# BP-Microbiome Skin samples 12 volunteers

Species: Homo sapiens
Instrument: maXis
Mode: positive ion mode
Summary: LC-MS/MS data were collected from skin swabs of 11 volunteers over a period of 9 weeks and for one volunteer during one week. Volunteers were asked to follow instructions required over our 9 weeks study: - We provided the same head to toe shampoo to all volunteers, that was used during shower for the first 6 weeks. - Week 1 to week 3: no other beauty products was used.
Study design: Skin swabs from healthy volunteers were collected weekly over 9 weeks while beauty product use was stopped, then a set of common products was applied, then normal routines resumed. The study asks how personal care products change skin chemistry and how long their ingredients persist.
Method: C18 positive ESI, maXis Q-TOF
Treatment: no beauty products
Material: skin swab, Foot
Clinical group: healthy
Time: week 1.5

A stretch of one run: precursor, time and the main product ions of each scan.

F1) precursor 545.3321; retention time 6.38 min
85.103 : 86% | 86.108 : 47% | 107.083 : 46% | 133.086 : 75% | 135.084 : 50% | 157.091 : 46% | 177.114 : 100% | 209.070 : 44% | 211.130 : 61% | 232.052 : 50% | 283.172 : 52% | 339.160 : 66% | 343.229 : 53% | 352.733 : 58% | 375.198 : 48% | 377.245 : 47% | 383.200 : 46% | 401.218 : 72% | 403.335 : 46% | 405.030 : 50% | 408.743 : 54% | 409.226 : 47% | 425.318 : 45% | 451.239 : 70% | 482.995 : 47% | 500.300 : 52% | 507.346 : 49% | 533.346 : 46%

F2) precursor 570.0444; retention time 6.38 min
102.064 : 32% | 105.076 : 30% | 121.106 : 21% | 133.085 : 26% | 147.079 : 33% | 163.145 : 27% | 174.110 : 25% | 228.141 : 33% | 240.911 : 28% | 291.230 : 23% | 298.220 : 21% | 317.698 : 37% | 318.701 : 27% | 331.244 : 28% | 339.248 : 29% | 343.266 : 22% | 371.281 : 21% | 372.158 : 27% | 374.805 : 25% | 413.176 : 22% | 475.930 : 22% | 485.296 : 28% | 487.354 : 100% | 488.261 : 38% | 488.363 : 60% | 528.984 : 30% | 537.348 : 22% | 563.011 : 29%

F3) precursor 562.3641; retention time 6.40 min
85.101 : 50% | 89.057 : 39% | 102.066 : 82% | 161.102 : 35% | 166.101 : 40% | 177.116 : 39% | 179.124 : 35% | 182.090 : 39% | 183.011 : 35% | 195.119 : 43% | 210.126 : 46% | 219.122 : 37% | 225.082 : 35% | 240.079 : 38% | 246.141 : 43% | 248.198 : 45% | 255.155 : 39% | 328.907 : 37% | 335.130 : 42% | 353.757 : 51% | 388.839 : 37% | 395.232 : 38% | 465.368 : 35% | 482.412 : 100% | 483.396 : 37% | 503.283 : 42% | 534.784 : 37% | 557.360 : 43%

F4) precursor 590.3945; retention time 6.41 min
127.145 : 97% | 130.074 : 81% | 152.117 : 54% | 173.107 : 81% | 177.105 : 66% | 207.142 : 80% | 241.152 : 64% | 247.244 : 78% | 283.108 : 70% | 283.259 : 69% | 287.170 : 100% | 339.189 : 66% | 353.226 : 57% | 379.194 : 55% | 384.337 : 55% | 387.120 : 78% | 400.303 : 55% | 403.810 : 50% | 422.919 : 64% | 431.411 : 53% | 433.818 : 58% | 451.256 : 53% | 511.240 : 57% | 512.409 : 62% | 569.364 : 55% | 585.601 : 51% | 587.291 : 80% | 588.375 : 62%

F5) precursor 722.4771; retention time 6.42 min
89.060 : 47% | 102.064 : 63% | 122.068 : 47% | 133.091 : 56% | 134.088 : 48% | 144.076 : 54% | 165.096 : 62% | 177.112 : 49% | 178.118 : 52% | 184.070 : 45% | 191.102 : 56% | 209.167 : 50% | 263.149 : 46% | 291.232 : 76% | 294.681 : 54% | 304.189 : 56% | 349.719 : 53% | 395.785 : 51% | 400.247 : 46% | 421.294 : 60% | 422.355 : 53% | 465.227 : 47% | 508.748 : 46% | 584.279 : 48% | 677.335 : 50% | 714.453 : 96% | 715.470 : 58% | 722.485 : 100%

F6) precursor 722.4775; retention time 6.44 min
87.040 : 40% | 89.057 : 71% | 121.067 : 51% | 133.088 : 41% | 155.099 : 53% | 165.086 : 51% | 166.091 : 38% | 177.107 : 48% | 196.984 : 44% | 209.130 : 40% | 221.145 : 53% | 222.083 : 37% | 222.137 : 49% | 247.203 : 100% | 330.340 : 44% | 334.214 : 44% | 337.234 : 47% | 371.163 : 40% | 374.767 : 40% | 385.054 : 41% | 421.037 : 40% | 424.306 : 44% | 506.827 : 40% | 664.319 : 38% | 716.447 : 44% | 719.598 : 43% | 720.483 : 39% | 722.474 : 65%

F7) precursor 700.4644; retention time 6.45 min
89.061 : 27% | 124.080 : 32% | 133.089 : 36% | 177.124 : 26% | 178.110 : 30% | 204.104 : 29% | 211.111 : 36% | 219.060 : 22% | 229.130 : 27% | 251.085 : 23% | 270.848 : 36% | 273.222 : 42% | 318.209 : 25% | 372.163 : 25% | 387.215 : 23% | 399.262 : 25% | 427.264 : 26% | 448.840 : 30% | 533.305 : 29% | 585.862 : 28% | 619.419 : 22% | 666.390 : 27% | 671.305 : 24% | 691.941 : 68% | 692.474 : 25% | 694.432 : 26% | 697.432 : 24% | 700.457 : 100%

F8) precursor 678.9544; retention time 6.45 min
87.044 : 33% | 121.069 : 35% | 121.099 : 27% | 131.072 : 26% | 133.084 : 27% | 144.077 : 27% | 176.030 : 25% | 195.039 : 29% | 195.136 : 26% | 199.119 : 31% | 209.116 : 25% | 211.147 : 27% | 247.205 : 34% | 266.099 : 25% | 291.197 : 33% | 339.713 : 30% | 365.261 : 30% | 406.316 : 26% | 407.310 : 33% | 419.171 : 25% | 420.177 : 29% | 428.255 : 25% | 583.343 : 29% | 609.358 : 25% | 669.954 : 36% | 670.434 : 40% | 677.356 : 98% | 678.955 : 100%

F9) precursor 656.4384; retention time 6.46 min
124.080 : 36% | 133.084 : 56% | 134.086 : 32% | 151.077 : 32% | 165.094 : 35% | 170.870 : 30% | 177.058 : 46% | 209.159 : 33% | 221.141 : 32% | 237.107 : 33% | 245.216 : 30% | 288.239 : 37% | 299.189 : 32% | 352.751 : 31% | 433.251 : 32% | 439.276 : 32% | 556.211 : 37% | 561.399 : 58% | 575.423 : 51% | 576.429 : 46% | 585.361 : 31% | 603.405 : 32% | 613.349 : 31% | 637.451 : 36% | 647.930 : 47% | 648.431 : 58% | 648.950 : 40% | 656.437 : 100%

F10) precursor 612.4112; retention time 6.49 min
99.048 : 34% | 123.039 : 27% | 127.146 : 36% | 133.086 : 30% | 157.093 : 35% | 175.101 : 32% | 177.174 : 28% | 245.154 : 28% | 247.203 : 27% | 268.162 : 45% | 289.683 : 37% | 291.261 : 35% | 304.695 : 37% | 320.190 : 31% | 327.193 : 30% | 340.729 : 36% | 343.214 : 47% | 377.261 : 39% | 426.356 : 27% | 494.254 : 30% | 498.301 : 33% | 517.358 : 27% | 531.390 : 100% | 532.401 : 54% | 600.868 : 35% | 603.905 : 59% | 604.417 : 37% | 604.920 : 55%

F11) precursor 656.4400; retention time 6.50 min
89.058 : 65% | 125.097 : 55% | 150.138 : 43% | 151.988 : 55% | 167.825 : 75% | 184.072 : 49% | 187.111 : 42% | 188.121 : 52% | 190.095 : 51% | 211.084 : 74% | 221.107 : 48% | 227.198 : 82% | 254.169 : 45% | 288.871 : 51% | 388.076 : 46% | 407.222 : 45% | 449.346 : 52% | 451.320 : 62% | 468.315 : 44% | 470.387 : 44% | 474.799 : 51% | 493.299 : 53% | 561.397 : 68% | 576.418 : 47% | 617.911 : 44% | 653.428 : 100% | 654.095 : 49% | 656.449 : 51%

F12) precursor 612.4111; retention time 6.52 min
87.047 : 62% | 102.066 : 51% | 121.102 : 45% | 127.114 : 56% | 149.058 : 46% | 169.100 : 50% | 171.112 : 51% | 221.136 : 47% | 229.121 : 46% | 247.175 : 54% | 253.197 : 57% | 265.969 : 58% | 269.224 : 48% | 280.176 : 61% | 293.232 : 43% | 337.105 : 46% | 339.226 : 45% | 397.016 : 57% | 408.305 : 54% | 428.971 : 46% | 439.247 : 54% | 503.065 : 45% | 531.380 : 100% | 541.323 : 46% | 571.406 : 45% | 597.423 : 46% | 599.363 : 46% | 609.333 : 58%

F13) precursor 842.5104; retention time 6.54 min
124.080 : 31% | 167.105 : 25% | 181.075 : 29% | 226.956 : 28% | 227.129 : 97% | 245.136 : 46% | 246.146 : 25% | 283.262 : 28% | 313.275 : 100% | 335.902 : 32% | 393.227 : 24% | 433.309 : 24% | 483.370 : 56% | 484.371 : 35% | 497.356 : 28% | 501.381 : 74% | 502.369 : 31% | 507.082 : 28% | 580.350 : 26% | 596.281 : 33% | 615.438 : 32% | 659.909 : 26% | 669.457 : 39% | 710.306 : 27% | 747.578 : 54% | 764.771 : 33% | 835.949 : 32% | 837.001 : 27%

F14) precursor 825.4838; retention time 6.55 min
219.210 : 43% | 227.126 : 79% | 229.160 : 53% | 245.134 : 44% | 245.898 : 50% | 277.209 : 54% | 288.931 : 47% | 311.296 : 48% | 313.273 : 100% | 314.295 : 57% | 316.968 : 42% | 325.115 : 51% | 333.164 : 44% | 337.233 : 46% | 449.042 : 45% | 483.372 : 71% | 486.883 : 60% | 491.226 : 51% | 520.728 : 46% | 524.340 : 51% | 573.322 : 45% | 644.980 : 57% | 706.380 : 50% | 763.139 : 54% | 769.517 : 44% | 770.527 : 53% | 786.976 : 52% | 822.513 : 49%

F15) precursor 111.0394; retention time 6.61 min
90.524 : 78% | 96.009 : 48% | 96.516 : 56% | 98.510 : 100% | 99.532 : 62% | 108.518 : 73% | 108.534 : 55%

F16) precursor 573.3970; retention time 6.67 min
114.090 : 98% | 117.088 : 73% | 124.080 : 96% | 131.067 : 79% | 133.084 : 79% | 146.095 : 100% | 146.155 : 70% | 152.122 : 93% | 157.083 : 97% | 159.040 : 69% | 166.089 : 79% | 177.114 : 70% | 188.108 : 69% | 191.146 : 85% | 235.145 : 87% | 309.195 : 76% | 336.858 : 75% | 373.221 : 69% | 443.855 : 82% | 473.864 : 88% | 480.805 : 94% | 518.851 : 76% | 524.855 : 69% | 527.527 : 69% | 529.341 : 72% | 565.505 : 75% | 567.393 : 81% | 570.517 : 69%

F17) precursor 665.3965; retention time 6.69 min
102.066 : 54% | 124.080 : 52% | 133.087 : 88% | 140.065 : 50% | 142.093 : 50% | 144.081 : 53% | 146.094 : 54% | 177.112 : 89% | 184.075 : 42% | 205.079 : 50% | 212.131 : 50% | 215.144 : 42% | 222.140 : 45% | 237.805 : 60% | 245.135 : 45% | 309.695 : 48% | 311.298 : 100% | 312.302 : 47% | 338.256 : 45% | 388.318 : 48% | 442.269 : 48% | 452.837 : 45% | 471.396 : 58% | 500.180 : 49% | 584.005 : 47% | 650.394 : 43% | 655.428 : 54% | 657.414 : 66%

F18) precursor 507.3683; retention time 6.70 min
127.154 : 85% | 144.076 : 72% | 155.105 : 78% | 168.047 : 61% | 177.113 : 84% | 188.105 : 77% | 211.147 : 56% | 221.136 : 100% | 280.226 : 54% | 282.690 : 73% | 314.238 : 77% | 322.871 : 60% | 329.221 : 53% | 345.298 : 77% | 371.229 : 54% | 382.270 : 55% | 383.172 : 60% | 406.247 : 55% | 406.764 : 68% | 414.859 : 61% | 424.273 : 63% | 455.332 : 60% | 498.846 : 57% | 499.348 : 70% | 500.122 : 59% | 501.844 : 64% | 505.248 : 57% | 505.427 : 53%

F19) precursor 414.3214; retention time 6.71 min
89.062 : 43% | 121.067 : 42% | 148.079 : 48% | 149.027 : 32% | 175.151 : 47% | 187.057 : 59% | 216.914 : 31% | 220.932 : 39% | 226.953 : 34% | 247.128 : 34% | 248.208 : 30% | 249.183 : 44% | 256.029 : 37% | 271.158 : 88% | 272.158 : 80% | 279.119 : 34% | 287.187 : 38% | 297.276 : 74% | 301.186 : 25% | 307.209 : 34% | 332.229 : 35% | 345.234 : 41% | 384.836 : 54% | 394.292 : 49% | 395.287 : 30% | 397.298 : 100%

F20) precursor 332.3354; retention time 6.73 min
91.056 : 100% | 105.035 : 100% | 129.056 : 47% | 149.064 : 68% | 208.863 : 68% | 215.129 : 35% | 215.176 : 86% | 240.266 : 73% | 241.272 : 94% | 290.874 : 76% | 301.059 : 65% | 314.288 : 51% | 316.148 : 65%

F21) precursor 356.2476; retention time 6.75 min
80.950 : 31% | 117.069 : 30% | 140.065 : 29% | 158.963 : 22% | 217.143 : 29% | 259.262 : 100% | 260.259 : 36% | 261.765 : 19% | 266.212 : 23% | 267.775 : 8% | 276.114 : 19% | 276.295 : 39% | 276.805 : 12% | 287.130 : 19% | 331.298 : 15% | 332.301 : 22% | 333.342 : 28% | 337.226 : 18% | 349.221 : 23%

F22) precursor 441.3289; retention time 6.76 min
83.085 : 53% | 85.100 : 46% | 89.059 : 65% | 99.115 : 47% | 117.093 : 48% | 133.087 : 43% | 140.072 : 48% | 147.065 : 53% | 157.123 : 41% | 165.089 : 50% | 178.115 : 40% | 181.131 : 41% | 199.128 : 47% | 213.186 : 58% | 247.241 : 48% | 257.169 : 41% | 295.213 : 45% | 320.728 : 47% | 320.753 : 40% | 340.217 : 43% | 340.713 : 48% | 351.193 : 61% | 351.696 : 100% | 383.181 : 84% | 385.178 : 54% | 422.349 : 43% | 439.464 : 46% | 441.333 : 66%

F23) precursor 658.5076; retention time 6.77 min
127.143 : 20% | 133.084 : 23% | 134.086 : 20% | 141.904 : 23% | 142.879 : 31% | 150.128 : 20% | 151.146 : 20% | 163.107 : 22% | 170.084 : 19% | 171.099 : 20% | 177.112 : 30% | 190.112 : 21% | 209.116 : 27% | 227.129 : 19% | 239.094 : 26% | 273.163 : 19% | 389.267 : 19% | 391.089 : 19% | 445.242 : 23% | 475.354 : 21% | 613.285 : 22% | 640.394 : 19% | 640.445 : 19% | 641.474 : 32% | 642.433 : 21% | 642.489 : 21% | 655.426 : 31% | 658.516 : 100%

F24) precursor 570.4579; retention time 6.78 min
111.115 : 43% | 124.078 : 57% | 133.087 : 49% | 153.019 : 48% | 178.110 : 51% | 179.130 : 42% | 183.208 : 53% | 202.930 : 68% | 215.125 : 52% | 221.142 : 47% | 228.811 : 56% | 228.950 : 49% | 246.039 : 43% | 283.179 : 42% | 283.266 : 50% | 307.174 : 56% | 309.202 : 50% | 316.877 : 43% | 410.776 : 42% | 424.237 : 51% | 463.116 : 43% | 501.350 : 42% | 509.363 : 47% | 527.148 : 42% | 552.916 : 53% | 553.436 : 85% | 554.436 : 45% | 570.461 : 100%

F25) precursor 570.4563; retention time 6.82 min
89.058 : 19% | 113.132 : 11% | 123.081 : 11% | 133.085 : 12% | 135.085 : 12% | 177.116 : 14% | 179.103 : 12% | 190.125 : 16% | 197.149 : 11% | 208.935 : 11% | 238.130 : 12% | 243.188 : 11% | 270.194 : 13% | 283.168 : 15% | 311.292 : 14% | 312.300 : 12% | 345.257 : 14% | 363.242 : 15% | 368.742 : 12% | 427.975 : 15% | 429.310 : 15% | 459.348 : 17% | 465.253 : 13% | 485.309 : 13% | 553.428 : 19% | 554.427 : 14% | 568.288 : 14% | 570.459 : 100%

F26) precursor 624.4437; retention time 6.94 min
89.063 : 91% | 90.979 : 58% | 98.075 : 53% | 133.084 : 60% | 134.086 : 70% | 137.133 : 63% | 139.151 : 61% | 144.081 : 100% | 177.111 : 60% | 178.115 : 69% | 179.197 : 74% | 196.129 : 71% | 218.878 : 65% | 243.182 : 65% | 259.182 : 71% | 325.283 : 80% | 326.206 : 58% | 331.943 : 58% | 359.253 : 66% | 371.101 : 61% | 381.129 : 65% | 383.371 : 69% | 393.278 : 53% | 399.310 : 53% | 616.430 : 78% | 617.423 : 64% | 618.906 : 65% | 622.081 : 60%

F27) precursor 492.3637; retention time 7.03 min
85.105 : 35% | 103.075 : 35% | 111.119 : 36% | 117.099 : 44% | 120.078 : 40% | 124.077 : 37% | 127.148 : 40% | 133.087 : 100% | 144.074 : 41% | 166.089 : 46% | 171.120 : 40% | 196.148 : 38% | 221.136 : 49% | 232.128 : 36% | 243.150 : 36% | 272.279 : 40% | 276.157 : 47% | 342.756 : 38% | 376.296 : 43% | 384.231 : 91% | 395.242 : 57% | 483.846 : 35% | 484.354 : 67% | 484.853 : 35% | 485.349 : 35% | 486.326 : 39% | 486.827 : 41% | 492.358 : 62%

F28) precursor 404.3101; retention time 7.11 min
89.068 : 30% | 90.059 : 29% | 133.092 : 35% | 141.180 : 21% | 151.094 : 33% | 159.125 : 25% | 171.966 : 21% | 177.108 : 24% | 221.139 : 24% | 239.150 : 25% | 242.918 : 25% | 251.904 : 18% | 252.160 : 26% | 283.175 : 17% | 285.163 : 24% | 296.192 : 100% | 296.684 : 25% | 297.181 : 20% | 304.688 : 19% | 307.182 : 23% | 369.165 : 22% | 384.325 : 23% | 385.312 : 21% | 385.936 : 20% | 396.303 : 30% | 396.379 : 26% | 397.290 : 19% | 398.780 : 32%

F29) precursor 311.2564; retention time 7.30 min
97.097 : 6% | 101.060 : 5% | 151.011 : 11% | 171.034 : 4% | 174.935 : 11% | 212.200 : 11% | 220.885 : 12% | 241.214 : 8% | 289.276 : 8% | 293.286 : 4% | 311.259 : 100%

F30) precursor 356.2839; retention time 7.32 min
95.014 : 65% | 95.082 : 56% | 99.046 : 51% | 100.081 : 67% | 131.089 : 82% | 155.971 : 57% | 161.032 : 48% | 191.064 : 48% | 205.090 : 52% | 214.960 : 39% | 290.830 : 73% | 291.169 : 40% | 305.994 : 54% | 309.031 : 81% | 331.306 : 55% | 332.316 : 70% | 332.965 : 51% | 338.335 : 100% | 349.307 : 44% | 352.912 : 29% | 354.310 : 35% | 356.285 : 81%

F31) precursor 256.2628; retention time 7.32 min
83.084 : 69% | 140.899 : 45% | 187.892 : 89% | 219.899 : 69% | 233.903 : 100% | 237.885 : 85%

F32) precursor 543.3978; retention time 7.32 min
111.069 : 25% | 113.136 : 24% | 133.085 : 100% | 135.112 : 24% | 146.093 : 37% | 161.130 : 24% | 166.084 : 29% | 177.113 : 44% | 230.157 : 27% | 233.162 : 24% | 252.168 : 29% | 254.149 : 37% | 287.173 : 30% | 288.171 : 26% | 309.198 : 28% | 318.208 : 27% | 374.267 : 27% | 406.760 : 25% | 436.775 : 25% | 439.268 : 25% | 468.827 : 29% | 526.349 : 32% | 534.877 : 52% | 535.386 : 74% | 536.390 : 25% | 537.861 : 43% | 539.123 : 27% | 543.396 : 56%

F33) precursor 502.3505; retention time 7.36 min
80.051 : 38% | 80.879 : 40% | 87.047 : 34% | 89.060 : 100% | 91.070 : 31% | 97.104 : 32% | 115.077 : 34% | 117.088 : 32% | 133.087 : 40% | 142.167 : 34% | 170.045 : 30% | 175.095 : 35% | 177.117 : 32% | 199.130 : 39% | 239.165 : 40% | 252.165 : 30% | 283.175 : 45% | 288.923 : 31% | 289.165 : 32% | 392.756 : 32% | 395.728 : 30% | 409.262 : 30% | 415.256 : 34% | 443.264 : 35% | 491.355 : 32% | 493.339 : 54% | 493.374 : 35% | 493.850 : 38%

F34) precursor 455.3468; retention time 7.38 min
83.044 : 31% | 89.063 : 28% | 113.058 : 27% | 124.087 : 29% | 133.086 : 64% | 134.109 : 25% | 140.077 : 31% | 164.104 : 26% | 175.103 : 28% | 177.116 : 48% | 188.104 : 30% | 210.117 : 23% | 221.143 : 23% | 232.125 : 23% | 243.155 : 25% | 305.754 : 28% | 328.277 : 24% | 340.212 : 37% | 340.709 : 28% | 348.723 : 27% | 349.213 : 23% | 351.200 : 29% | 394.296 : 24% | 446.829 : 100% | 447.332 : 79% | 447.821 : 26% | 448.318 : 25% | 449.818 : 35%

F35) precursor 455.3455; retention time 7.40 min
89.060 : 62% | 102.067 : 25% | 131.071 : 24% | 133.087 : 77% | 135.094 : 40% | 142.169 : 28% | 155.096 : 28% | 158.978 : 22% | 166.084 : 26% | 173.138 : 22% | 177.112 : 100% | 199.122 : 61% | 214.156 : 23% | 221.142 : 28% | 243.150 : 23% | 265.166 : 24% | 276.159 : 26% | 298.168 : 23% | 301.701 : 28% | 316.891 : 22% | 349.719 : 25% | 351.191 : 25% | 378.219 : 23% | 403.312 : 23% | 446.829 : 43% | 447.328 : 40% | 449.317 : 25% | 449.804 : 25%

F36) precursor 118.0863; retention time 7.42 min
116.976 : 22% | 117.981 : 23% | 118.086 : 100% | 118.103 : 22%

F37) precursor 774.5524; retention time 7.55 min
133.086 : 49% | 168.106 : 55% | 195.139 : 56% | 224.126 : 50% | 236.966 : 42% | 241.158 : 41% | 243.153 : 35% | 253.247 : 39% | 273.159 : 43% | 280.852 : 34% | 308.123 : 52% | 315.229 : 51% | 327.208 : 35% | 334.185 : 36% | 413.268 : 41% | 430.912 : 38% | 465.154 : 34% | 473.777 : 34% | 487.220 : 38% | 489.289 : 50% | 517.322 : 35% | 566.876 : 41% | 592.327 : 34% | 605.389 : 41% | 688.102 : 43% | 727.066 : 50% | 755.995 : 41% | 774.555 : 100%

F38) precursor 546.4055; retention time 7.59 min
109.025 : 11% | 124.089 : 14% | 192.943 : 14% | 201.084 : 10% | 214.142 : 10% | 216.174 : 15% | 327.251 : 13% | 360.765 : 11% | 367.239 : 14% | 381.245 : 11% | 387.289 : 10% | 389.048 : 11% | 410.868 : 10% | 428.271 : 29% | 457.252 : 11% | 470.033 : 14% | 494.784 : 14% | 501.163 : 12% | 506.093 : 9% | 509.385 : 12% | 528.445 : 12% | 530.366 : 11% | 532.997 : 11% | 541.892 : 11% | 543.456 : 11% | 543.606 : 10% | 544.323 : 13% | 546.408 : 100%

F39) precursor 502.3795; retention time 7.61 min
149.095 : 6% | 169.198 : 8% | 205.119 : 4% | 232.155 : 4% | 246.098 : 10% | 265.136 : 8% | 288.928 : 6% | 296.920 : 9% | 310.851 : 7% | 318.872 : 5% | 330.853 : 5% | 334.178 : 8% | 340.843 : 8% | 377.794 : 7% | 384.879 : 6% | 412.361 : 6% | 431.379 : 6% | 437.154 : 6% | 457.932 : 6% | 469.344 : 8% | 483.411 : 8% | 487.348 : 9% | 495.005 : 6% | 500.122 : 16% | 500.374 : 6% | 500.425 : 4% | 500.674 : 6% | 502.379 : 100%

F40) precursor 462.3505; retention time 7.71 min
81.048 : 39% | 85.102 : 70% | 89.057 : 100% | 90.061 : 37% | 97.100 : 34% | 111.073 : 33% | 125.136 : 38% | 133.085 : 60% | 144.079 : 33% | 177.113 : 87% | 177.150 : 38% | 212.945 : 34% | 221.140 : 37% | 232.131 : 34% | 243.155 : 33% | 298.175 : 35% | 329.187 : 40% | 337.251 : 67% | 340.214 : 47% | 340.707 : 33% | 340.732 : 43% | 349.228 : 57% | 351.692 : 67% | 453.842 : 61% | 454.337 : 65% | 454.847 : 84% | 455.345 : 38% | 456.310 : 45%

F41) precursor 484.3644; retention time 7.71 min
89.057 : 32% | 97.099 : 98% | 117.084 : 31% | 123.872 : 36% | 133.089 : 78% | 168.103 : 34% | 177.110 : 33% | 210.126 : 29% | 244.843 : 32% | 265.165 : 29% | 298.175 : 38% | 299.296 : 35% | 310.829 : 31% | 334.766 : 34% | 361.331 : 33% | 362.228 : 32% | 362.715 : 42% | 371.096 : 29% | 373.220 : 42% | 373.713 : 40% | 393.199 : 35% | 447.404 : 36% | 456.308 : 32% | 468.328 : 29% | 475.857 : 100% | 476.863 : 39% | 477.371 : 42% | 478.390 : 33%

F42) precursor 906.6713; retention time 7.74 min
85.103 : 32% | 87.044 : 32% | 113.060 : 31% | 127.147 : 38% | 133.085 : 55% | 134.095 : 32% | 140.065 : 28% | 143.105 : 33% | 171.135 : 33% | 203.179 : 31% | 242.977 : 41% | 256.831 : 30% | 299.295 : 31% | 301.062 : 34% | 318.106 : 34% | 325.211 : 43% | 343.317 : 31% | 366.873 : 32% | 382.842 : 28% | 625.744 : 33% | 628.980 : 33% | 673.264 : 27% | 682.066 : 28% | 766.031 : 28% | 825.955 : 27% | 844.229 : 29% | 888.041 : 40% | 906.676 : 100%

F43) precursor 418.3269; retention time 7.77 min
89.057 : 39% | 90.977 : 20% | 113.134 : 27% | 128.154 : 27% | 156.183 : 19% | 171.138 : 24% | 177.110 : 47% | 178.115 : 29% | 197.135 : 21% | 199.150 : 20% | 210.097 : 40% | 210.117 : 23% | 216.917 : 29% | 221.139 : 49% | 293.222 : 28% | 296.183 : 25% | 296.687 : 23% | 300.297 : 22% | 307.174 : 30% | 307.669 : 29% | 356.909 : 24% | 384.337 : 27% | 400.236 : 19% | 402.306 : 20% | 403.345 : 25% | 409.801 : 27% | 410.321 : 21% | 410.804 : 100%

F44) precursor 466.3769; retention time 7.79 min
84.992 : 34% | 89.057 : 47% | 133.083 : 62% | 139.886 : 36% | 147.000 : 38% | 151.097 : 41% | 158.965 : 29% | 184.218 : 28% | 239.148 : 58% | 241.844 : 20% | 244.852 : 38% | 300.290 : 19% | 315.279 : 30% | 329.899 : 17% | 338.271 : 31% | 344.272 : 44% | 375.082 : 15% | 377.361 : 10% | 414.353 : 36% | 420.352 : 23% | 421.345 : 49% | 422.347 : 50% | 437.337 : 46% | 445.355 : 25% | 449.341 : 26% | 449.386 : 100% | 464.301 : 14% | 464.348 : 38%

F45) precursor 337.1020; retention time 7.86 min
97.099 : 48% | 115.073 : 43% | 185.158 : 71% | 225.273 : 12% | 269.257 : 48% | 303.298 : 34% | 319.277 : 24% | 321.319 : 34% | 331.208 : 36% | 337.106 : 100%

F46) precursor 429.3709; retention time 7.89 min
122.922 : 25% | 123.116 : 29% | 176.115 : 7% | 211.141 : 23% | 214.133 : 7% | 220.823 : 23% | 224.150 : 11% | 227.091 : 22% | 261.186 : 23% | 267.173 : 28% | 268.211 : 18% | 293.245 : 40% | 302.219 : 28% | 304.057 : 23% | 312.303 : 21% | 324.337 : 22% | 325.344 : 23% | 325.369 : 13% | 332.790 : 12% | 377.330 : 21% | 392.395 : 20% | 411.382 : 35% | 413.249 : 11% | 427.136 : 36% | 427.272 : 35% | 427.341 : 100% | 429.370 : 64%

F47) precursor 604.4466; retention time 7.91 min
108.093 : 32% | 109.100 : 23% | 133.084 : 20% | 136.087 : 25% | 147.113 : 22% | 177.111 : 23% | 177.166 : 29% | 195.102 : 26% | 215.173 : 23% | 245.082 : 23% | 247.134 : 33% | 296.711 : 22% | 300.245 : 34% | 311.198 : 23% | 329.239 : 23% | 341.312 : 20% | 349.273 : 30% | 376.288 : 22% | 399.326 : 58% | 421.306 : 26% | 479.881 : 25% | 550.692 : 21% | 562.624 : 28% | 593.430 : 22% | 595.422 : 29% | 601.931 : 26% | 602.936 : 30% | 604.447 : 100%

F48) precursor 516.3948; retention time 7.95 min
110.105 : 7% | 125.127 : 6% | 169.087 : 7% | 177.108 : 4% | 241.081 : 7% | 241.223 : 5% | 275.273 : 4% | 319.309 : 5% | 331.186 : 4% | 335.287 : 6% | 345.339 : 5% | 355.029 : 8% | 361.717 : 7% | 371.120 : 6% | 387.801 : 5% | 392.183 : 6% | 447.901 : 4% | 448.785 : 4% | 453.895 : 5% | 472.376 : 5% | 475.263 : 5% | 481.380 : 7% | 495.850 : 4% | 496.415 : 6% | 514.367 : 8% | 514.693 : 5% | 514.729 : 9% | 516.396 : 100%

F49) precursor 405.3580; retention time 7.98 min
88.922 : 19% | 89.060 : 84% | 89.122 : 9% | 111.113 : 25% | 113.130 : 33% | 125.036 : 40% | 133.085 : 95% | 134.090 : 42% | 177.120 : 45% | 194.825 : 51% | 195.122 : 100% | 196.117 : 10% | 199.144 : 28% | 202.061 : 35% | 223.861 : 19% | 226.959 : 33% | 229.124 : 29% | 284.817 : 16% | 300.294 : 36% | 320.884 : 20% | 352.800 : 43% | 358.868 : 24% | 405.364 : 79%

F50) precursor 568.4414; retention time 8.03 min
89.060 : 41% | 98.029 : 47% | 127.150 : 37% | 129.829 : 31% | 133.087 : 99% | 183.138 : 32% | 185.099 : 41% | 209.116 : 51% | 239.245 : 53% | 273.156 : 49% | 282.310 : 35% | 284.904 : 33% | 339.281 : 29% | 384.197 : 41% | 429.333 : 42% | 448.453 : 42% | 469.370 : 35% | 504.833 : 38% | 509.314 : 34% | 509.359 : 48% | 523.424 : 29% | 539.683 : 37% | 551.452 : 84% | 552.416 : 32% | 553.449 : 39% | 565.347 : 48% | 566.342 : 50% | 568.442 : 100%

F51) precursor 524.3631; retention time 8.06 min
85.102 : 20% | 95.087 : 29% | 119.000 : 17% | 133.083 : 23% | 147.108 : 24% | 197.115 : 23% | 205.104 : 19% | 211.099 : 17% | 221.142 : 19% | 233.159 : 23% | 283.175 : 20% | 286.278 : 23% | 312.170 : 25% | 315.159 : 21% | 315.271 : 20% | 340.652 : 18% | 402.326 : 22% | 439.751 : 27% | 445.363 : 25% | 479.410 : 17% | 507.425 : 29% | 510.588 : 17% | 521.290 : 22% | 521.346 : 42% | 522.341 : 43% | 522.398 : 21% | 522.589 : 18% | 524.365 : 100%
